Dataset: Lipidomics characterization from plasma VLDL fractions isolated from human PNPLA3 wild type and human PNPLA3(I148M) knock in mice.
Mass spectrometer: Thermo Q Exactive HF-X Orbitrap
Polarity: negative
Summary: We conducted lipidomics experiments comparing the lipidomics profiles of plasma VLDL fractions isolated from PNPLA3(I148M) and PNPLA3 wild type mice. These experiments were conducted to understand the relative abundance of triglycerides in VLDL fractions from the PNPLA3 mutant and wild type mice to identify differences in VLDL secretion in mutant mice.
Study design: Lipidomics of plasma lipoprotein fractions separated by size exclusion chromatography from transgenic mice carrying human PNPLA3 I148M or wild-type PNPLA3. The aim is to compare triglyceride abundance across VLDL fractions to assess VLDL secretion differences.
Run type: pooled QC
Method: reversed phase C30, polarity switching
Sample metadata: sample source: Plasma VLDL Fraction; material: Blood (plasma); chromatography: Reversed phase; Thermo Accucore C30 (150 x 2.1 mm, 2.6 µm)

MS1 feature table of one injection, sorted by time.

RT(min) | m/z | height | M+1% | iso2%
20.64 | 248.901 | 1.0e6 | - | -
20.82 | 248.897 | 7.9e5 | - | -
20.87 | 248.905 | 5.4e5 | - | -
20.88 | 249.041 | 7.1e5 | - | -
21.01 | 249.049 | 7.3e5 | - | -
21.08 | 248.905 | 6.3e5 | - | -
21.22 | 249.041 | 6.9e5 | - | -
21.25 | 520.911 | 2.7e6 | 12 | 5
21.25 | 249.045 | 1.0e6 | - | -
21.29 | 248.897 | 7.8e5 | - | -
21.31 | 248.905 | 6.2e5 | - | -
21.41 | 248.957 | 5.3e5 | - | -
21.43 | 249.041 | 5.7e5 | - | -
21.48 | 248.905 | 7.1e5 | - | -
21.51 | 249.049 | 5.9e5 | - | -
21.54 | 249.041 | 6.0e5 | - | -
21.57 | 248.897 | 6.7e5 | - | -
21.62 | 248.901 | 9.5e5 | - | -
21.71 | 248.904 | 7.4e5 | - | -
21.72 | 248.896 | 4.5e5 | - | -
21.77 | 249.041 | 6.3e5 | - | -
21.88 | 611.561 | 1.7e6 | - | -
21.88 | 639.593 | 1.4e6 | - | -
21.94 | 249.041 | 7.8e5 | - | -
21.96 | 621.620 | 4.7e5 | 46 | -
21.97 | 452.923 | 6.7e5 | - | -
21.97 | 651.632 | 4.7e5 | - | -
21.97 | 267.068 | 4.1e5 | - | -
21.98 | 248.973 | 2.0e8 | - | -
21.98 | 312.043 | 2.7e6 | 9 | -
21.98 | 249.964 | 1.7e6 | 23 | -
21.98 | 383.080 | 1.3e6 | 13 | -
21.98 | 357.065 | 6.6e5 | - | -
21.98 | 202.929 | 6.2e5 | - | -
21.98 | 306.919 | 4.3e5 | - | -
21.99 | 331.973 | 5.0e5 | - | -
22.00 | 226.978 | 1.0e6 | - | -
22.01 | 249.042 | 7.7e5 | - | -
22.09 | 248.897 | 8.1e5 | - | -
22.10 | 248.957 | 5.7e5 | - | -
22.11 | 249.041 | 7.2e5 | - | -
22.21 | 427.972 | 4.3e5 | - | -
22.26 | 248.905 | 6.8e5 | - | -
22.32 | 294.950 | 1.0e6 | 13 | -
22.32 | 725.643 | 5.5e5 | - | -
22.33 | 679.663 | 6.1e5 | 52 | -
22.33 | 607.605 | 4.5e5 | - | -
22.33 | 267.068 | 4.5e5 | - | -
22.35 | 331.973 | 4.5e5 | - | -
22.35 | 623.600 | 4.2e5 | 52 | -
22.36 | 384.936 | 4.3e6 | - | -
22.36 | 280.940 | 3.6e6 | 3 | -
22.36 | 248.989 | 1.7e6 | - | -
22.36 | 649.652 | 5.3e5 | 42 | -
22.37 | 248.985 | 1.6e6 | - | -
22.43 | 248.905 | 5.1e5 | - | -
22.50 | 249.042 | 9.1e5 | - | -
22.61 | 695.656 | 9.6e5 | - | -
22.67 | 667.625 | 1.2e6 | 49 | -
22.68 | 779.750 | 4.7e5 | - | -
22.68 | 248.958 | 4.7e5 | - | -
22.69 | 426.968 | 4.1e6 | 10 | -
22.72 | 248.901 | 1.1e6 | - | -
22.75 | 729.617 | 1.7e6 | - | -
22.75 | 746.615 | 1.1e6 | - | -
22.76 | 275.100 | 1.0e6 | - | -
22.76 | 294.950 | 1.0e6 | - | -
22.76 | 249.041 | 7.8e5 | - | -
22.76 | 707.694 | 4.7e5 | - | -
22.77 | 249.964 | 1.6e6 | 20 | -
22.77 | 281.084 | 8.4e5 | 13 | -
22.78 | 272.051 | 4.2e5 | - | -
22.79 | 343.087 | 2.0e6 | - | -
22.79 | 265.071 | 1.3e6 | 13 | 31
22.79 | 306.106 | 8.3e5 | - | -
22.79 | 357.103 | 2.6e7 | 11 | 2
22.79 | 248.962 | 1.4e7 | - | -
22.79 | 315.093 | 5.9e6 | - | -
22.79 | 243.110 | 4.1e6 | 9 | -
22.79 | 286.066 | 2.7e6 | 10 | -
22.79 | 279.087 | 2.6e6 | 11 | -
22.79 | 745.612 | 2.5e6 | - | -
22.79 | 316.948 | 2.1e6 | 7 | -
22.79 | 229.094 | 1.8e6 | - | -
22.79 | 452.923 | 7.9e5 | - | -
22.79 | 371.119 | 7.5e5 | - | -
22.79 | 263.985 | 7.2e5 | - | -
22.79 | 331.973 | 5.7e5 | - | -
22.79 | 251.091 | 5.4e5 | - | -
22.79 | 663.667 | 5.3e5 | 49 | -
22.79 | 635.636 | 5.1e5 | - | -
22.79 | 481.463 | 5.0e5 | - | -
22.79 | 677.683 | 4.3e5 | - | -
22.79 | 353.955 | 4.2e5 | - | -
22.80 | 730.620 | 8.4e5 | - | -
22.80 | 467.448 | 4.9e5 | 46 | -
22.80 | 306.919 | 4.6e5 | - | -
22.81 | 289.116 | 1.8e6 | 11 | -
22.81 | 247.105 | 6.1e5 | - | -
22.82 | 316.096 | 5.6e5 | - | -
